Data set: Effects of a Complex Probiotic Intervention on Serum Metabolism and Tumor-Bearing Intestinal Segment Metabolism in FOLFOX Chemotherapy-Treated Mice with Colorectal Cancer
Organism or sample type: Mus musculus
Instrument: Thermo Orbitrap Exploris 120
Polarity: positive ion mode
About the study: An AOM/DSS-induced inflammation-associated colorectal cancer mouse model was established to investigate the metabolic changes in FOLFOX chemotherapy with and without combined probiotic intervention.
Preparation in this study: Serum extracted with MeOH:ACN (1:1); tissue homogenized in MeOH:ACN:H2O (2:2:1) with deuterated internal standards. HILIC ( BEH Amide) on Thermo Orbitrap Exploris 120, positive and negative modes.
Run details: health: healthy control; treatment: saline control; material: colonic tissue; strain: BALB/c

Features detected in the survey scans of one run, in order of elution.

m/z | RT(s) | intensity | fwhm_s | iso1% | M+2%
81.290 | 102 | 2.0e5 | 6 | - | -
723.541 | 103 | 2.5e6 | 5 | 43 | -
739.514 | 103 | 1.9e6 | 5 | 46 | -
717.589 | 103 | 1.4e6 | 5 | 36 | -
542.358 | 103 | 1.3e6 | 5 | 31 | -
115.086 | 103 | 9.0e5 | 7 | - | -
199.001 | 103 | 8.7e5 | 28 | - | -
368.279 | 103 | 8.5e5 | 6 | 22 | -
715.575 | 103 | 8.0e5 | 6 | 42 | -
142.035 | 103 | 7.8e5 | 17 | - | -
590.320 | 103 | 6.6e5 | 4 | 57 | -
124.024 | 103 | 6.6e5 | 24 | - | -
606.293 | 103 | 6.1e5 | 5 | 46 | -
233.059 | 103 | 5.3e5 | 3 | - | -
152.056 | 103 | 3.8e5 | 4 | - | -
714.561 | 103 | 3.6e5 | 4 | - | -
80.618 | 103 | 2.9e5 | 5 | - | -
70.065 | 103 | 2.8e5 | 17 | - | -
126.102 | 103 | 2.5e5 | 26 | - | -
302.214 | 103 | 2.2e5 | 3 | - | -
111.091 | 103 | 2.1e5 | 26 | - | -
1004.626 | 103 | 2.1e5 | 3 | - | -
82.393 | 103 | 2.0e5 | 4 | - | -
200.023 | 103 | 1.9e5 | 9 | - | -
713.553 | 103 | 1.9e5 | 3 | - | -
77.951 | 103 | 3.0e6 | 5 | - | -
184.073 | 103 | 1.5e6 | 6 | - | -
506.398 | 103 | 1.4e6 | 3 | - | -
516.342 | 103 | 1.4e6 | 5 | - | -
78.063 | 103 | 1.2e6 | 5 | - | -
558.331 | 103 | 9.3e5 | 4 | - | -
167.048 | 103 | 8.1e5 | 21 | - | -
564.412 | 103 | 7.7e5 | 5 | - | -
78.398 | 103 | 7.3e5 | 5 | - | -
158.012 | 103 | 7.2e5 | 18 | - | -
566.323 | 103 | 6.6e5 | 5 | - | -
532.317 | 103 | 5.7e5 | 5 | 47 | -
148.042 | 103 | 5.6e5 | 5 | - | -
582.293 | 103 | 5.3e5 | 4 | - | -
410.290 | 103 | 3.8e5 | 3 | - | -
